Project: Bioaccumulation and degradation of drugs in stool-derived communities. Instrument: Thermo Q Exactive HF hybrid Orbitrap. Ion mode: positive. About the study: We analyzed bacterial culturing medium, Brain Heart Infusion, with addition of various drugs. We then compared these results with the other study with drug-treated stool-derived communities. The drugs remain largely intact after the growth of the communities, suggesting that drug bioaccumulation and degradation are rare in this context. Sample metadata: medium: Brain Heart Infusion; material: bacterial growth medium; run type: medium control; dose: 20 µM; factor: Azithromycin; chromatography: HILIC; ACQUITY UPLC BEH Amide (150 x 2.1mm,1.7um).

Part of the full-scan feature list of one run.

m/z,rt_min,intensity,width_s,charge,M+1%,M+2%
524.1806,0.89,1.1e6,5,1,33,-
274.1186,0.89,6.6e5,7,-,-,-
113.1076,0.89,6.5e5,7,-,-,-
127.0504,0.89,6.1e5,6,-,-,-
539.2394,0.89,5.6e5,5,-,-,-
84.0448,0.89,4.5e5,6,-,-,-
88.1125,0.89,4.8e6,2,-,-,-
170.0813,0.89,1.9e6,7,-,-,-
469.2775,0.89,6.2e5,4,1,30,-
268.1180,0.89,5.1e5,13,-,-,-
171.0765,0.89,3.7e5,5,-,-,-
589.3346,0.89,3.4e5,5,-,-,-
114.0552,0.90,3.4e6,4,1,9,-
243.1485,0.90,3.4e6,8,-,-,-
183.0952,0.90,2.7e6,6,-,-,-
338.0799,0.90,2.5e6,5,1,16,-
177.1386,0.90,8.8e5,11,-,-,-
491.2591,0.90,6.4e5,6,-,-,-
154.1591,0.90,5.3e5,9,-,-,-
179.0452,0.90,4.0e5,4,-,-,-
375.0673,0.90,3.4e5,4,-,-,-
261.1270,0.91,3.6e6,11,-,-,-
131.0816,0.91,2.0e6,5,-,-,-
470.2616,0.91,1.4e6,5,1,23,-
245.0918,0.91,6.7e5,4,-,-,-
333.9308,0.91,3.5e5,3,-,-,-
238.1338,0.91,1.4e6,7,-,-,-
342.0749,0.91,6.6e5,6,-,-,-
153.0634,0.91,4.8e5,3,-,-,-
539.1796,0.91,4.6e5,4,-,-,-
183.0766,0.91,4.2e5,4,-,-,-
266.0517,0.91,4.1e5,5,-,-,-
216.0768,0.91,3.7e5,7,-,-,-
305.1609,0.91,3.4e5,4,-,-,-
282.1198,0.92,1.7e6,6,1,15,-
379.1063,0.92,8.4e5,4,-,-,-
538.1962,0.92,5.9e5,5,-,-,-
210.1144,0.93,1.1e6,5,-,-,-
201.9910,0.93,1.0e6,4,-,-,-
215.0698,0.93,9.0e5,5,-,-,-
249.1345,0.93,8.1e5,8,-,-,-
193.0877,0.93,3.8e5,4,-,-,-
204.0868,0.94,3.8e6,6,1,9,-
199.0870,0.94,6.8e5,9,-,-,-
487.2587,0.94,3.9e5,9,-,-,-
238.1187,0.94,8.6e5,7,-,-,-
516.1640,0.94,5.4e5,3,-,-,-
337.0959,0.94,4.8e5,5,-,-,-
501.1637,0.94,3.9e5,2,-,-,-
192.0879,0.95,7.9e5,6,-,-,-
163.0866,0.95,7.4e5,9,-,-,-
164.0706,0.95,4.5e5,6,-,-,-
144.0809,0.95,4.3e5,15,-,-,-
262.1301,0.95,4.0e5,11,-,-,-
116.0708,0.96,3.2e6,8,-,-,-
202.1074,0.96,8.3e5,4,-,-,-
285.0170,0.96,7.2e5,4,-,-,-
258.0739,0.96,7.1e5,3,-,-,-
283.1087,0.96,6.4e5,12,-,-,-
493.1479,0.96,5.8e5,3,-,-,-
146.0812,0.96,5.4e5,8,-,-,-
400.0804,0.96,3.4e5,2,-,-,-
294.1183,0.96,3.3e6,6,1,11,-
182.0812,0.96,2.9e6,7,1,10,-
197.1285,0.96,2.5e6,11,-,-,-
226.0686,0.96,2.2e6,6,1,10,-
315.0638,0.96,1.3e6,4,-,-,-
244.1527,0.96,1.0e6,9,-,-,-
249.1235,0.96,8.3e5,9,-,-,-
515.1802,0.96,8.1e5,4,1,35,-
483.2428,0.96,7.3e5,3,-,-,-
483.2929,0.96,6.3e5,7,-,-,-
373.2447,0.96,5.2e5,8,-,-,-
162.0762,0.96,4.7e5,4,-,-,-
196.0970,0.96,4.2e5,7,-,-,-
280.0379,0.96,3.6e5,6,-,-,-
274.0122,0.96,3.4e5,3,-,-,-
88.1125,0.97,4.8e6,6,-,-,-
204.1231,0.97,4.4e6,5,1,10,-
209.1649,0.97,1.5e6,13,1,18,-
158.1176,0.97,1.0e6,26,-,-,-
223.1441,0.97,6.6e5,5,-,-,-
187.0794,0.97,6.3e5,6,-,-,-
175.1229,0.97,5.6e5,6,-,-,-
265.1178,0.97,5.0e5,11,-,-,-
60.5378,0.97,4.9e5,10,-,-,-
195.1228,0.97,3.5e5,61,-,-,-
265.0006,0.98,1.3e6,2,-,-,-
129.0659,0.98,8.8e5,6,-,-,-
133.0318,0.98,7.2e5,4,-,-,-
306.0273,0.98,4.9e5,3,-,-,-
374.2286,0.98,3.7e5,17,-,-,-
249.1445,0.98,3.4e5,7,-,-,-
151.0424,0.98,8.7e5,4,-,-,-
378.2010,0.98,5.6e5,7,-,-,-
485.2766,0.98,5.0e5,7,-,-,-
100.0396,0.98,4.9e5,3,-,-,-
200.1394,0.98,4.8e5,7,-,-,-
190.1074,0.99,2.7e6,6,1,12,-
505.2747,0.99,1.0e6,7,1,24,-
369.1655,0.99,4.4e5,4,-,-,-
154.9903,1.00,1.9e6,8,-,-,-
85.0400,1.00,1.2e6,6,-,-,-
144.1019,1.00,8.1e5,9,-,-,-
413.1120,1.00,6.7e5,4,-,-,-
233.0591,1.00,6.4e5,5,-,-,-
371.0537,1.00,6.3e5,4,-,-,-
107.0606,1.00,5.6e5,6,-,-,-
228.1235,1.00,5.1e5,15,-,-,-
356.2181,1.00,3.5e6,6,1,20,-
213.9797,1.00,3.5e6,6,-,-,-
169.0795,1.00,2.3e6,6,-,-,-
280.1059,1.00,2.2e6,10,-,-,-
257.1496,1.00,2.1e6,10,-,-,-
357.0381,1.00,2.0e6,5,1,16,-
300.1919,1.00,1.4e6,7,1,13,-
414.0959,1.00,1.1e6,5,-,-,-
287.2078,1.00,1.1e6,11,1,18,-
200.0918,1.00,1.1e6,10,-,-,-
205.0642,1.00,9.7e5,7,-,-,-
231.9904,1.00,9.0e5,6,-,-,-
174.0761,1.00,7.6e5,8,-,-,-
60.5368,1.00,7.1e5,10,-,-,-
291.9937,1.00,6.9e5,5,-,-,-
144.0656,1.00,6.7e5,10,-,-,-
455.1225,1.00,5.5e5,6,-,-,-
345.0381,1.00,5.2e5,5,-,-,-
273.0169,1.00,5.1e5,6,-,-,-
173.0921,1.00,5.0e5,6,-,-,-
270.0949,1.00,5.0e5,9,-,-,-
470.1697,1.00,4.6e5,4,-,-,-
164.0740,1.00,4.2e5,5,-,-,-
347.0538,1.00,3.6e5,3,-,-,-
198.1319,1.00,3.3e5,12,-,-,-
129.1024,1.01,2.2e6,6,-,-,-
433.2423,1.01,2.1e6,11,1,25,-
386.0646,1.01,8.1e5,5,-,-,-
269.1496,1.01,8.0e5,8,-,-,-
449.2165,1.01,4.5e5,8,-,-,-
253.0111,1.01,4.2e5,5,-,-,-
750.4629,1.01,3.3e5,5,-,-,-
231.1339,1.02,1.8e6,8,-,-,-
398.0646,1.02,1.5e6,5,-,-,-
345.1657,1.02,9.7e5,7,-,-,-
265.1911,1.02,9.3e5,5,-,-,-
224.1182,1.02,9.2e5,7,-,-,-
165.1023,1.02,6.0e5,25,-,-,-
731.4689,1.02,4.5e5,5,1,50,-
250.9673,1.02,3.9e5,6,-,-,-
144.1384,1.02,3.9e5,17,-,-,-
390.2025,1.02,3.8e5,10,-,-,-
223.1077,1.02,4.8e5,9,-,-,-
146.1176,1.04,2.5e6,4,-,-,-
140.0707,1.04,2.4e6,16,1,9,-
449.2372,1.04,1.8e6,8,1,23,-
352.1844,1.04,1.7e6,10,1,17,-
298.1162,1.04,1.4e6,6,1,21,-
259.1077,1.04,1.2e6,7,1,18,-
139.0502,1.04,1.2e6,4,-,-,-
184.0969,1.04,1.2e6,5,-,-,-
236.1006,1.04,9.7e5,6,-,-,-
212.1281,1.04,7.5e5,11,-,-,-
289.1757,1.04,6.3e5,11,-,-,-
243.1129,1.04,4.3e5,8,-,-,-
299.1603,1.04,4.1e5,8,-,-,-
372.0643,1.04,4.0e5,3,-,-,-
297.1439,1.04,3.8e5,14,-,-,-
375.2603,1.04,3.4e5,7,-,-,-
215.1391,1.04,4.6e6,9,-,-,-
197.0923,1.04,3.4e6,6,1,10,-
277.1184,1.04,1.7e6,5,1,23,-
188.0918,1.04,7.2e5,4,-,-,-
456.3182,1.04,7.1e5,8,-,-,-
465.1070,1.04,6.3e5,3,-,-,-
154.0499,1.04,5.9e5,4,-,-,-
522.1645,1.04,5.1e5,4,-,-,-
240.1344,1.04,4.8e5,9,-,-,-
368.1586,1.04,4.2e5,9,-,-,-
205.0972,1.04,4.0e5,5,-,-,-
127.0868,1.04,3.8e5,8,-,-,-
128.1071,1.05,9.1e5,11,-,-,-
197.0379,1.05,4.6e5,7,-,-,-
465.2114,1.05,3.8e5,5,-,-,-
494.1338,1.06,5.8e5,10,-,-,-
79.0350,1.06,3.4e5,6,-,-,-
81.0174,1.06,3.2e6,3,-,-,-
245.1496,1.06,2.2e6,8,1,13,-
440.2144,1.06,1.2e6,6,1,29,-
363.0750,1.06,9.4e5,5,-,-,-
217.1183,1.06,6.8e5,8,-,-,-
228.0867,1.06,6.6e5,6,-,-,-
281.0221,1.06,4.1e5,4,-,-,-
296.1595,1.06,3.3e5,17,-,-,-
322.0485,1.07,3.9e6,5,1,14,9
453.1982,1.07,3.5e6,3,1,24,-
229.1332,1.07,2.8e6,15,1,13,-
186.1237,1.07,2.0e6,7,1,15,-
249.0845,1.07,1.2e6,4,-,-,-
229.0642,1.07,7.6e5,6,-,-,-
274.1762,1.07,7.5e5,10,-,-,-
283.1291,1.07,5.5e5,6,-,-,-
222.0795,1.07,5.0e5,8,-,-,-
268.0727,1.07,4.7e5,6,-,-,-
472.3131,1.07,3.5e5,9,-,-,-
217.1336,1.07,3.5e5,10,-,-,-
507.1176,1.08,1.6e6,3,-,-,-
216.1424,1.08,5.4e5,9,-,-,-
199.1271,1.08,4.1e5,8,-,-,-
541.1052,1.08,7.9e5,4,1,29,-
460.1804,1.09,6.1e5,4,-,-,-
473.2607,1.09,4.8e5,10,-,-,-
151.0808,1.09,4.3e5,6,-,-,-
261.0904,1.10,3.1e6,5,1,10,-
163.1230,1.10,3.0e6,8,1,12,-
138.0914,1.10,7.1e5,13,-,-,-
214.1073,1.10,6.8e5,7,-,-,-
158.1289,1.10,5.8e5,7,-,-,-
88.1125,1.10,4.7e6,2,-,-,-
229.1183,1.10,4.6e6,7,1,11,-
438.1985,1.10,2.2e6,4,1,20,-
253.1182,1.10,1.1e6,12,-,-,-
492.1179,1.10,9.6e5,4,1,28,-
526.1055,1.10,7.4e5,4,1,22,-
509.1335,1.10,5.4e5,4,1,29,-
185.0710,1.10,3.5e5,8,-,-,-
198.1238,1.11,3.4e6,8,-,-,-
60.0449,1.11,2.8e6,14,-,-,-
356.0362,1.11,6.1e5,5,-,-,-
232.0829,1.11,5.8e5,9,-,-,-
247.1111,1.12,2.9e6,11,1,26,-
324.0642,1.12,1.2e6,6,-,-,-
258.1336,1.12,7.3e5,17,-,-,-
136.0427,1.12,5.6e5,6,-,-,-
198.0874,1.12,5.5e5,6,-,-,-
279.0832,1.12,5.5e5,6,-,-,-
184.1160,1.12,5.4e5,6,-,-,-
250.0589,1.12,4.5e5,6,-,-,-
234.0849,1.12,3.4e6,7,1,11,-
152.0706,1.12,1.4e6,8,-,-,-
116.1072,1.12,7.3e5,6,-,-,-
648.3274,1.12,4.2e5,13,-,-,-
72.0449,1.12,3.7e5,7,-,-,-
105.0662,1.13,8.0e5,6,-,-,-
84.0448,1.13,6.8e5,10,-,-,-
243.1484,1.13,5.0e5,5,-,-,-
158.0812,1.14,4.4e6,4,1,7,-
153.0659,1.14,2.3e6,4,1,9,-
176.0917,1.14,1.1e6,5,-,-,-
365.0908,1.14,4.5e5,4,-,-,-
198.0754,1.14,3.3e5,16,-,-,-
193.0584,1.14,1.1e6,4,-,-,-
190.0975,1.14,4.1e5,9,-,-,-
371.2289,1.14,3.7e5,13,-,-,-
269.0928,1.14,3.5e5,10,-,-,-
233.1132,1.15,9.5e5,15,-,-,-
404.1542,1.15,5.4e5,4,-,-,-
303.1483,1.15,4.8e5,6,-,-,-
245.1105,1.15,3.3e5,4,-,-,-
166.0976,1.16,2.7e6,41,-,-,-
215.1178,1.16,1.9e6,8,1,14,-
251.1755,1.16,6.7e5,9,-,-,-
271.1765,1.16,6.7e5,7,-,-,-
445.1806,1.16,5.3e5,5,-,-,-
264.0745,1.16,4.6e5,7,-,-,-
248.1007,1.16,2.0e6,8,1,13,-
307.0488,1.16,1.1e6,6,-,-,-
283.0514,1.16,8.9e5,7,-,-,-
423.1989,1.16,7.8e5,5,-,-,-
750.4632,1.16,4.1e5,5,-,-,-
553.2978,1.16,4.0e5,6,-,-,-
79.0189,1.16,3.8e5,9,-,-,-
245.0806,1.16,3.8e5,4,-,-,-
289.1546,1.16,3.7e5,10,-,-,-
355.1863,1.16,3.6e5,14,-,-,-
267.0775,1.17,3.5e6,8,1,11,-
196.0798,1.17,2.1e6,7,-,-,-
100.0396,1.17,1.7e6,6,-,-,-
129.0660,1.17,9.1e5,7,-,-,-
477.1180,1.17,8.6e5,4,1,20,-
213.0871,1.17,7.3e5,5,-,-,-
213.1002,1.17,6.5e5,7,-,-,-
509.2119,1.17,6.2e5,4,-,-,-
763.4952,1.17,6.0e5,5,1,42,-
487.2302,1.17,5.4e5,5,-,-,-
328.9154,1.17,4.6e5,11,-,-,-
283.1230,1.17,4.5e5,8,-,-,-
227.0851,1.17,3.6e5,9,-,-,-
260.1057,1.18,1.5e6,9,-,-,-
156.1132,1.18,1.1e6,8,-,-,-
61.2732,1.18,6.2e5,8,-,-,-
138.1045,1.18,3.6e5,7,-,-,-
312.0278,1.19,1.2e6,6,-,-,-
250.1162,1.19,9.5e5,9,-,-,-
117.0661,1.19,4.5e5,6,-,-,-
61.2742,1.19,4.2e5,8,-,-,-
89.1158,1.19,3.8e5,24,-,-,-
290.1533,1.19,4.8e6,7,1,13,-
282.1197,1.19,4.3e6,9,-,-,-
207.1493,1.20,3.8e5,8,-,-,-
293.1132,1.21,2.6e6,6,-,-,-
206.0561,1.21,6.6e5,6,-,-,-
298.1163,1.21,4.4e6,10,-,-,-
214.1338,1.21,7.5e5,10,-,-,-
86.0604,1.22,1.9e6,8,-,-,-
314.0902,1.22,9.2e5,11,-,-,-
222.0874,1.22,6.4e5,8,-,-,-
231.0799,1.22,5.6e5,8,-,-,-
263.1238,1.23,1.4e6,15,-,-,-
139.1230,1.23,1.3e6,9,-,-,-
299.1198,1.23,6.9e5,8,-,-,-
376.0592,1.23,6.0e5,7,-,-,-
177.1387,1.23,5.9e5,9,-,-,-
278.1864,1.23,4.4e5,8,-,-,-
159.0766,1.23,3.6e5,11,-,-,-
111.0920,1.24,4.7e6,8,1,7,-
301.1296,1.24,4.6e6,9,-,-,-
120.0810,1.24,2.7e6,11,-,-,-
321.1923,1.24,1.3e6,8,1,19,-
446.1959,1.24,1.3e6,16,-,-,-
311.0737,1.24,8.9e5,9,-,-,-
207.1241,1.24,7.9e5,42,-,-,-
295.1111,1.24,6.3e5,10,-,-,-
69.0328,1.24,4.7e5,8,-,-,-
573.2435,1.24,4.3e5,6,-,-,-
281.1860,1.24,4.2e5,8,-,-,-
182.0925,1.24,4.1e5,8,-,-,-
333.2023,1.24,3.7e5,8,-,-,-
223.1078,1.24,3.5e5,12,-,-,-
210.1238,1.24,3.3e5,13,-,-,-
211.1078,1.25,2.0e6,11,1,8,-
239.1391,1.25,8.2e5,11,-,-,-
88.1125,1.25,4.2e6,4,-,-,-
127.0391,1.26,1.5e6,8,-,-,-
69.0340,1.26,3.4e5,7,-,-,-
169.0584,1.27,2.1e6,5,-,-,-
110.0203,1.27,1.9e6,6,-,-,-
259.1289,1.27,5.2e5,9,-,-,-
235.1078,1.27,3.4e5,10,-,-,-
302.1332,1.27,8.3e5,9,-,-,-
260.1122,1.27,5.0e5,6,-,-,-
146.0812,1.27,4.6e5,9,-,-,-
242.0223,1.27,3.9e5,5,-,-,-
166.0864,1.28,4.0e6,13,1,10,-
88.1125,1.28,2.4e6,1,-,-,-
230.1024,1.28,1.7e6,46,-,-,-
447.1990,1.28,4.0e5,9,-,-,-
323.1118,1.28,3.7e5,11,-,-,-
342.2026,1.29,4.5e6,13,1,18,-
171.1492,1.29,8.5e5,83,-,-,-
156.0656,1.29,3.5e5,9,-,-,-
468.1779,1.29,3.4e5,11,-,-,-
197.1730,1.30,2.5e6,88,-,-,-
109.0763,1.30,2.5e6,24,-,-,-
195.1129,1.30,1.4e6,6,1,11,-
140.0529,1.30,5.1e5,5,-,-,-
263.1062,1.30,5.0e5,7,-,-,-
338.1690,1.30,4.3e5,19,-,-,-
233.1284,1.30,3.5e5,5,-,-,-
160.0970,1.30,3.5e5,7,-,-,-
259.0014,1.30,3.3e5,12,-,-,-
86.0969,1.30,4.1e6,17,-,-,-
241.1547,1.30,2.2e6,8,1,16,-
227.0114,1.30,5.1e5,5,-,-,-
316.1868,1.31,1.5e6,12,-,-,-
344.0541,1.31,4.0e5,5,-,-,-
60.0450,1.32,2.8e6,5,-,-,-
132.0657,1.32,1.1e6,6,-,-,-
224.0918,1.32,6.8e5,9,-,-,-
184.0970,1.32,6.1e5,11,-,-,-
144.0656,1.32,5.9e5,6,-,-,-
168.0479,1.32,4.2e5,7,-,-,-
216.9059,1.32,3.5e5,5,-,-,-
223.1442,1.33,1.6e6,9,-,-,-
181.1336,1.33,1.6e6,14,-,-,-
159.0917,1.33,5.8e5,6,-,-,-
167.1180,1.34,4.7e6,9,-,-,-
364.1851,1.34,5.5e5,10,-,-,-
338.3418,1.34,4.8e5,28,-,-,-
201.1235,1.36,1.7e6,9,-,-,-
251.1028,1.36,8.6e5,8,-,-,-
168.1212,1.36,4.9e5,9,-,-,-
161.0922,1.36,2.9e6,6,1,7,-
201.1024,1.36,1.8e6,9,-,-,-
136.0619,1.36,9.4e5,9,-,-,-
125.1075,1.36,8.5e5,8,-,-,-
143.0816,1.36,4.7e5,9,-,-,-
286.1762,1.36,4.2e5,13,-,-,-
252.1093,1.37,4.0e6,8,1,10,-
228.1060,1.37,2.6e6,5,-,-,-
190.1075,1.37,1.5e6,9,-,-,-
115.0869,1.38,6.9e5,7,-,-,-
180.0880,1.38,5.2e5,8,-,-,-
164.1071,1.38,3.4e5,14,-,-,-
169.1336,1.38,7.8e5,9,-,-,-
249.0846,1.38,7.1e5,4,-,-,-
268.1452,1.38,3.3e5,7,-,-,-
88.1125,1.39,4.6e6,2,-,-,-
197.0923,1.39,1.2e6,7,1,20,-
199.1886,1.39,1.1e6,69,-,-,-
397.2449,1.39,9.1e5,8,-,-,-
